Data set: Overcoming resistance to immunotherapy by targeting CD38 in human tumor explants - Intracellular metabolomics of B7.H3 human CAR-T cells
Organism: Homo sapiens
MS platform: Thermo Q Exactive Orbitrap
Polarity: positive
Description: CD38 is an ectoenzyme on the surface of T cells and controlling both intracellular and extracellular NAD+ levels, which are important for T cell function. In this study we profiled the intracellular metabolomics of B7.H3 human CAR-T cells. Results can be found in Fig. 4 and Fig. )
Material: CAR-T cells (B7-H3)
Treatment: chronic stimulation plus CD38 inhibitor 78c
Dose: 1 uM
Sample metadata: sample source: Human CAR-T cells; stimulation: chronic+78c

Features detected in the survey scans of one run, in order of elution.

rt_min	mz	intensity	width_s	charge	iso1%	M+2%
10.28	370.004	3.7e5	15	-	-	-
10.28	276.119	3.7e5	28	-	-	-
10.28	290.269	3.0e5	474	-	-	-
10.30	166.077	1.2e6	17	-	-	-
10.30	166.128	6.2e5	7	-	-	-
10.30	324.059	2.7e5	10	-	-	-
10.32	166.079	1.9e6	22	-	-	-
10.32	167.068	1.0e6	22	-	-	-
10.32	244.049	8.2e5	14	-	-	-
10.32	138.055	6.8e5	19	-	-	-
10.34	205.082	6.1e5	14	-	-	-
10.34	615.155	2.6e5	12	-	-	-
10.36	154.098	2.1e6	41	1	9	-
10.36	160.108	1.1e6	42	-	-	-
10.36	204.087	9.4e5	17	-	-	-
10.36	190.119	5.4e5	17	-	-	-
10.41	320.109	8.7e5	17	-	-	-
10.41	206.114	6.0e5	21	-	-	-
10.41	212.056	4.6e5	14	-	-	-
10.41	166.130	3.8e5	6	-	-	-
10.43	303.083	2.3e6	15	1	12	-
10.43	262.104	8.0e5	27	-	-	-
10.43	386.120	7.4e5	12	-	-	-
10.43	232.101	3.6e5	34	-	-	-
10.43	289.067	3.4e5	10	-	-	-
10.43	451.008	3.2e5	23	-	-	-
10.43	245.077	3.0e5	38	-	-	-
10.45	244.093	1.3e6	14	1	12	-
10.47	258.061	6.2e5	15	-	-	-
10.47	236.998	3.5e5	28	-	-	-
10.49	351.044	1.2e6	9	1	13	-
10.49	329.062	1.0e6	10	1	15	-
10.49	360.102	2.8e5	16	-	-	-
10.51	210.061	1.6e6	13	1	6	-
10.51	192.051	1.3e6	14	-	-	-
10.51	191.067	1.2e6	14	-	-	-
10.51	285.072	1.0e6	9	1	12	-
10.51	255.009	9.1e5	23	-	-	-
10.51	174.998	6.4e5	24	-	-	-
10.51	278.087	6.3e5	16	-	-	-
10.51	292.114	5.6e5	16	-	-	-
10.51	257.077	4.3e5	14	-	-	-
10.51	137.071	3.6e5	28	-	-	-
10.51	156.988	3.3e5	28	-	-	-
10.51	200.056	2.9e5	26	-	-	-
10.51	271.104	2.7e5	14	-	-	-
10.51	198.124	2.6e5	41	-	-	-
10.53	172.108	1.5e6	24	1	10	-
10.53	233.027	5.6e5	13	-	-	-
10.53	156.085	4.9e5	21	-	-	-
10.53	236.077	3.9e5	21	-	-	-
10.53	174.040	3.7e5	14	-	-	-
10.53	226.083	3.4e5	68	-	-	-
10.53	173.056	3.1e5	17	-	-	-
10.53	332.045	2.9e5	15	-	-	-
10.53	242.066	2.6e5	17	-	-	-
10.55	338.120	1.6e6	17	-	-	-
10.55	228.098	1.4e6	29	-	-	-
10.55	263.013	3.9e5	12	-	-	-
10.55	235.093	3.6e5	10	-	-	-
10.55	190.098	3.1e5	45	-	-	-
10.57	248.042	8.3e5	10	-	-	-
10.57	216.098	4.2e5	20	-	-	-
10.59	251.041	1.5e6	10	-	-	-
10.59	271.028	1.5e6	12	-	-	-
10.59	296.098	3.9e5	21	-	-	-
10.59	287.001	3.0e5	12	-	-	-
10.61	291.083	5.9e5	12	-	-	-
10.61	282.072	3.0e5	12	-	-	-
10.61	244.045	2.7e5	9	-	-	-
10.61	268.103	2.6e5	16	-	-	-
10.63	127.050	8.4e5	17	-	-	-
10.65	142.027	1.3e6	12	-	-	-
10.65	171.040	4.4e5	12	-	-	-
10.65	164.009	4.2e5	13	-	-	-
10.69	201.051	3.9e5	12	-	-	-
10.70	314.108	1.6e6	11	1	12	-
10.70	338.077	4.0e5	12	-	-	-
10.74	146.045	5.5e5	12	-	-	-
10.76	145.061	4.8e5	12	-	-	-
10.78	143.045	2.1e6	12	1	6	-
10.78	247.140	1.9e6	11	1	10	-
10.78	161.056	3.5e5	12	-	-	-
10.78	230.134	2.7e5	12	-	-	-
10.80	335.074	7.6e5	11	-	-	-
10.80	166.098	5.1e5	138	-	-	-
10.80	171.149	3.2e5	239	-	-	-
10.80	186.160	3.0e5	48	-	-	-
10.84	230.027	3.1e5	12	-	-	-
10.86	203.053	8.3e5	12	-	-	-
10.86	364.099	7.7e5	16	-	-	-
10.86	236.124	6.5e5	15	-	-	-
10.86	706.084	6.4e5	33	-	-	-
10.86	273.072	4.1e5	33	-	-	-
10.86	261.121	3.9e5	34	-	-	-
10.88	339.104	1.6e6	29	1	11	-
10.90	369.054	2.1e6	12	1	11	-
10.90	529.988	1.3e6	13	-	-	-
10.90	337.088	5.8e5	57	-	-	-
10.90	710.037	5.2e5	12	1	35	-
10.90	531.971	4.7e5	15	-	-	-
10.90	712.009	4.3e5	15	-	-	-
10.90	319.077	4.0e5	12	-	-	-
10.90	766.700	4.0e5	19	-	-	-
10.90	567.971	3.8e5	15	-	-	-
10.90	184.049	3.1e5	9	-	-	-
10.90	551.969	2.9e5	12	-	-	-
10.90	830.760	2.8e5	11	-	-	-
10.90	346.088	2.8e5	24	-	-	-
10.92	529.972	2.0e6	16	-	-	-
10.92	571.000	1.4e6	18	1	28	-
10.92	706.370	5.8e5	26	-	-	-
10.92	705.941	4.6e5	34	-	-	-
10.92	711.865	3.9e5	16	-	-	-
10.92	289.067	3.7e5	10	-	-	-
10.92	712.152	3.1e5	18	-	-	-
10.92	385.028	2.6e5	10	-	-	-
10.94	617.824	7.4e5	33	-	-	-
10.94	766.777	4.5e5	16	-	-	-
10.94	766.854	4.2e5	33	-	-	-
10.94	766.624	3.4e5	31	-	-	-
10.94	430.110	3.1e5	21	-	-	-
10.94	830.675	2.8e5	16	-	-	-
10.98	618.200	7.6e5	34	-	-	-
10.98	231.117	4.6e5	21	-	-	-
11.00	318.093	8.4e5	14	1	14	-
11.00	447.068	6.5e5	9	-	-	-
11.00	560.926	6.1e5	16	-	-	-
11.00	530.974	5.2e5	18	-	-	-
11.00	601.953	4.1e5	18	-	-	-
11.00	618.450	3.6e5	23	-	-	-
11.00	324.059	3.2e5	11	-	-	-
11.00	128.954	3.1e5	25	-	-	-
11.00	551.954	3.0e5	16	1	30	-
11.02	706.227	5.9e5	34	-	-	-
11.02	288.083	5.2e5	17	-	-	-
11.02	428.037	4.9e5	38	-	-	-
11.02	617.698	3.8e5	13	-	-	-
11.04	767.009	2.7e5	13	1	48	-
11.05	706.513	3.1e5	38	-	-	-
11.05	202.119	3.1e5	48	-	-	-
11.09	340.088	1.7e6	22	1	14	-
11.11	229.046	4.1e5	10	-	-	-
11.13	261.072	1.1e6	14	1	13	8
11.13	250.093	7.5e5	31	1	10	-
11.13	130.098	3.2e5	21	-	-	-
11.13	830.426	2.6e5	8	-	-	-
11.15	274.056	1.4e6	9	1	14	-
11.15	231.061	1.1e6	9	1	8	-
11.15	617.949	1.1e6	27	-	-	-
11.15	348.071	1.1e6	40	1	16	-
11.15	584.090	7.0e5	13	1	21	-
11.15	618.325	6.1e5	9	-	-	-
11.15	314.108	4.3e5	13	-	-	-
11.15	228.051	3.6e5	9	-	-	-
11.15	193.134	2.8e5	401	-	-	-
11.17	252.993	1.9e6	28	1	7	-
11.17	405.010	1.2e6	12	1	12	-
11.17	422.037	5.8e5	13	-	-	-
11.17	589.046	3.9e5	12	-	-	-
11.17	712.080	3.8e5	13	-	-	-
11.17	711.937	3.6e5	27	-	-	-
11.17	268.967	3.4e5	24	-	-	-
11.17	240.142	3.1e5	268	-	-	-
11.17	469.002	3.1e5	13	-	-	-
11.17	212.091	3.1e5	22	-	-	-
11.19	206.114	1.4e6	34	1	8	-
11.23	365.083	2.0e6	15	1	14	-
11.23	210.061	1.3e6	10	1	9	-
11.23	181.009	1.2e6	39	-	-	-
11.23	618.075	8.3e5	31	-	-	-
11.23	231.011	7.5e5	20	-	-	-
11.23	291.083	5.9e5	13	-	-	-
11.23	482.998	5.7e5	21	1	22	-
11.25	481.125	8.7e5	15	1	19	-
11.25	366.097	7.6e5	10	1	13	-
11.25	369.101	5.8e5	10	-	-	-
11.25	321.093	5.0e5	17	-	-	-
11.25	317.062	4.4e5	12	-	-	-
11.25	362.070	4.3e5	15	-	-	-
11.25	387.065	3.2e5	22	-	-	-
11.25	766.547	3.0e5	5	-	-	-
11.25	226.180	2.9e5	416	-	-	-
11.27	112.087	8.4e5	26	-	-	-
11.27	291.130	6.0e5	10	-	-	-
11.27	175.144	3.3e5	15	-	-	-
11.27	766.932	2.9e5	20	-	-	-
11.31	292.114	5.3e5	22	-	-	-
11.31	335.072	4.9e5	14	-	-	-
11.33	207.062	6.4e5	19	-	-	-
11.35	233.125	2.6e5	16	-	-	-
11.40	203.151	2.1e6	18	1	10	-
11.40	258.061	8.5e5	11	1	13	-
11.44	434.107	8.3e5	12	-	-	-
11.44	431.103	5.2e5	13	-	-	-
11.44	276.119	3.9e5	16	-	-	-
11.44	427.096	3.4e5	12	-	-	-
11.46	247.056	7.7e5	11	-	-	-
11.48	242.642	1.4e6	16	2	24	-
11.50	356.967	3.3e5	41	-	-	-
11.50	274.975	2.9e5	35	-	-	-
11.52	277.103	6.3e5	11	1	20	-
11.54	621.445	1.7e6	42	-	-	-
11.54	828.091	1.7e6	39	2	50	-
11.56	621.570	1.3e6	42	-	-	-
11.56	621.821	5.3e5	29	-	-	-
11.56	411.112	4.4e5	15	-	-	-
11.56	273.072	4.2e5	12	-	-	-
11.56	408.108	4.1e5	14	1	18	-
11.56	828.927	2.7e5	20	-	-	-
11.58	251.028	3.6e5	20	-	-	-
11.58	394.092	2.9e5	13	-	-	-
11.58	291.083	2.8e5	12	-	-	-
11.60	229.046	5.9e5	21	-	-	-
11.60	313.065	4.6e5	11	-	-	-
11.62	828.759	4.2e5	27	-	-	-
11.64	621.194	1.6e6	35	2	62	-
11.64	828.258	1.6e6	39	-	-	-
11.64	621.069	6.4e5	32	1	22	-
11.64	290.146	4.2e5	13	-	-	-
11.64	346.088	3.3e5	16	-	-	-
11.66	709.650	1.1e6	39	1	38	-
11.68	145.061	2.3e6	18	1	5	-
11.70	621.320	2.1e6	41	-	-	-
11.70	710.365	1.9e6	41	-	-	-
11.70	827.924	1.4e6	36	2	96	-
11.70	710.509	1.1e6	36	-	-	-
11.72	827.757	5.7e5	28	-	-	-
11.74	830.591	2.7e5	27	2	59	-
11.76	293.102	1.7e6	16	1	8	-
11.78	311.113	4.0e5	16	-	-	-
11.79	128.954	4.4e5	29	-	-	-
11.81	712.221	4.6e5	30	1	15	-
11.81	386.081	4.3e5	11	1	18	-
11.83	309.166	5.1e5	14	-	-	-
11.85	364.099	1.8e6	13	1	16	-
11.89	369.055	1.7e6	11	1	13	-
11.89	712.507	3.6e5	21	-	-	-
11.89	329.060	2.6e5	14	-	-	-
11.93	257.077	4.6e5	12	-	-	-
11.93	195.077	4.5e5	13	1	18	-
11.93	267.119	3.9e5	19	-	-	-
11.93	641.150	3.0e5	14	1	19	-
11.95	619.168	2.5e6	13	1	23	9
11.95	613.160	1.0e6	13	1	25	10
11.95	616.164	4.9e5	13	1	21	32
11.95	712.364	3.5e5	41	-	-	-
11.97	310.087	1.3e6	12	2	19	-
11.97	172.024	7.1e5	13	-	-	-
11.97	207.098	3.0e5	18	-	-	-
11.99	123.041	1.2e6	15	1	11	14
11.99	484.977	9.1e5	13	1	11	-
11.99	502.004	7.6e5	12	1	10	-
11.99	195.026	5.8e5	9	-	-	-
11.99	153.994	4.8e5	13	-	-	-
11.99	247.056	3.0e5	16	-	-	-
12.01	319.078	6.2e5	9	1	16	-
12.01	164.067	6.1e5	15	-	-	-
12.01	265.103	5.2e5	84	-	-	-
12.01	265.067	3.4e5	11	-	-	-
12.05	164.103	1.1e6	25	1	6	-
12.05	188.116	4.1e5	13	2	23	-
12.05	375.224	2.7e5	13	-	-	-
12.07	263.088	3.3e5	15	-	-	-
12.09	156.949	3.9e5	21	-	-	-
12.09	134.967	3.8e5	19	-	-	-
12.09	249.072	2.6e5	12	-	-	-
12.15	444.033	3.1e5	20	-	-	-
12.17	201.040	4.3e5	16	-	-	-
12.19	189.160	1.6e6	15	1	10	-
12.19	317.048	4.4e5	14	-	-	-
12.21	142.939	4.4e5	11	-	-	-
12.21	164.921	3.8e5	11	-	-	-
12.26	483.993	6.2e5	13	1	10	-
12.30	215.017	6.9e5	12	-	-	-
12.34	235.093	1.6e6	20	1	8	-
12.46	357.250	2.6e5	24	-	-	-
12.50	389.033	6.3e5	12	1	12	-
12.50	384.078	2.6e5	12	-	-	-
12.54	230.114	2.3e6	23	1	9	-
12.56	115.087	1.1e6	15	1	6	-
12.58	319.078	4.8e5	12	-	-	-
12.78	144.102	1.6e6	18	1	10	-
12.80	744.864	3.1e5	13	-	-	-
12.82	744.682	3.3e5	32	-	-	-
12.82	162.132	3.2e5	18	-	-	-
12.82	218.114	2.7e5	39	-	-	-
12.88	255.098	4.3e5	33	1	12	-
12.96	309.080	1.2e6	15	-	-	-
12.98	744.591	2.8e5	11	-	-	-
13.02	523.999	6.7e5	17	-	-	-
13.02	284.197	5.4e5	222	-	-	-
13.04	162.962	2.6e5	21	-	-	-
13.06	744.773	3.4e5	17	-	-	-
13.23	779.885	2.7e5	5	-	-	-
13.25	203.103	6.7e5	33	1	12	-
13.33	261.121	3.8e5	115	-	-	-
13.37	147.077	5.9e5	22	-	-	-
13.37	101.068	2.6e5	8	-	-	-
13.39	89.071	5.5e5	248	-	-	-
13.39	779.702	4.0e5	30	-	-	-
13.39	779.794	3.2e5	13	-	-	-
13.39	388.175	3.1e5	24	-	-	-
13.41	714.561	9.0e5	41	-	-	-
13.41	714.644	8.8e5	44	-	-	-
13.43	715.061	3.3e5	8	-	-	-
13.45	88.087	5.0e5	76	-	-	-
13.45	714.477	4.9e5	24	3	202	-
13.45	857.271	2.6e5	12	-	-	-
13.49	136.062	4.5e5	8	-	-	-
13.49	179.049	2.8e5	33	-	-	-
13.51	101.074	3.7e5	31	-	-	-
13.53	779.885	3.2e5	20	-	-	-
13.55	779.611	5.7e5	40	-	-	-
13.55	714.978	5.2e5	26	-	-	-
13.55	779.338	3.0e5	33	-	-	-
13.57	779.793	2.9e5	20	-	-	-
13.61	102.074	2.0e6	32	1	7	-
13.61	90.095	6.3e5	19	-	-	-
13.61	84.045	5.9e5	33	-	-	-
13.61	102.068	3.9e5	32	-	-	-
13.61	101.075	3.3e5	18	-	-	-
13.63	154.124	1.2e6	19	-	-	-
13.63	714.728	1.1e6	32	-	-	-
13.63	90.055	5.6e5	33	-	-	-
13.63	136.062	4.4e5	5	-	-	-
13.63	714.394	2.7e5	26	-	-	-
13.65	136.100	6.0e5	17	-	-	-
13.65	154.130	3.3e5	17	1	20	-
13.67	248.124	6.7e5	39	-	-	-
13.67	779.520	5.0e5	34	-	-	-
13.67	199.091	4.2e5	15	-	-	-
13.67	659.673	3.0e5	7	-	-	-
13.69	135.088	5.5e5	25	-	-	-
13.71	74.097	7.6e5	277	-	-	-
13.71	714.895	6.7e5	33	-	-	-
13.71	136.062	4.6e5	8	-	-	-
13.73	205.119	4.0e5	34	-	-	-
13.73	367.135	2.6e5	11	-	-	-
13.75	344.059	8.7e5	12	1	10	-
13.75	322.077	8.5e5	12	1	12	-
13.77	779.429	3.8e5	28	-	-	-
13.81	235.093	5.6e5	21	-	-	-
13.84	128.954	1.1e6	100	-	-	-
13.86	136.062	4.6e5	185	-	-	-
13.92	175.111	4.8e5	7	-	-	-
13.94	114.092	2.2e6	178	-	-	-
13.96	779.883	2.9e5	15	-	-	-
14.00	185.117	4.9e5	24	-	-	-
14.00	709.935	3.9e5	8	-	-	-
14.04	142.123	3.2e5	529	-	-	-
14.04	400.888	2.8e5	220	-	-	-
14.06	70.065	2.8e5	8	-	-	-
14.06	75.076	2.6e5	15	-	-	-
14.08	184.130	1.8e6	22	-	-	-
14.08	158.093	1.4e6	22	1	7	-
14.08	138.106	1.2e6	8	-	-	-
14.08	128.954	1.2e6	19	-	-	-
14.08	116.071	8.4e5	24	-	-	-
14.08	185.136	7.2e5	22	-	-	-
14.08	185.134	6.9e5	21	-	-	-
14.08	168.139	5.7e5	498	-	-	-
14.08	128.107	4.1e5	417	-	-	-
14.08	116.082	3.9e5	35	-	-	-
14.08	173.137	3.1e5	425	-	-	-
14.08	659.827	3.0e5	7	-	-	-
14.08	157.109	2.6e5	18	-	-	-
14.10	176.117	2.1e6	20	1	7	-
14.10	130.098	1.4e6	22	1	7	-
14.10	167.104	1.0e6	22	-	-	-
14.10	122.085	6.7e5	22	-	-	-
14.10	109.101	5.2e5	440	-	-	-
14.10	187.132	5.2e5	21	-	-	-
14.10	276.196	3.3e5	450	-	-	-
14.10	715.144	2.6e5	12	-	-	-
14.12	175.112	1.1e6	14	-	-	-
14.12	197.101	5.2e5	16	-	-	-
14.12	175.130	3.9e5	24	-	-	-
14.14	219.083	3.2e5	12	-	-	-
14.16	207.109	4.9e5	15	-	-	-
14.22	138.106	1.1e6	9	-	-	-
14.30	112.087	8.4e5	40	-	-	-
14.36	120.095	7.4e5	32	-	-	-
14.45	304.900	3.0e5	247	-	-	-
14.53	202.119	6.6e5	31	-	-	-
14.53	189.135	5.9e5	18	-	-	-
14.53	156.077	4.3e5	81	-	-	-
14.53	229.130	4.2e5	34	-	-	-
14.53	139.018	3.1e5	207	-	-	-
14.65	235.093	1.2e6	27	1	9	-
14.77	204.098	3.1e5	30	-	-	-
14.85	236.124	2.8e5	26	-	-	-
14.93	147.077	1.3e6	31	-	-	-
14.95	129.066	5.8e5	36	-	-	-
15.13	221.113	8.0e5	33	-	-	-
15.13	203.103	6.5e5	37	-	-	-
15.15	322.910	3.7e5	274	-	-	-
15.43	257.933	9.9e5	20	-	-	-
15.43	262.889	5.5e5	19	-	-	-
15.43	284.870	3.6e5	20	-	-	-
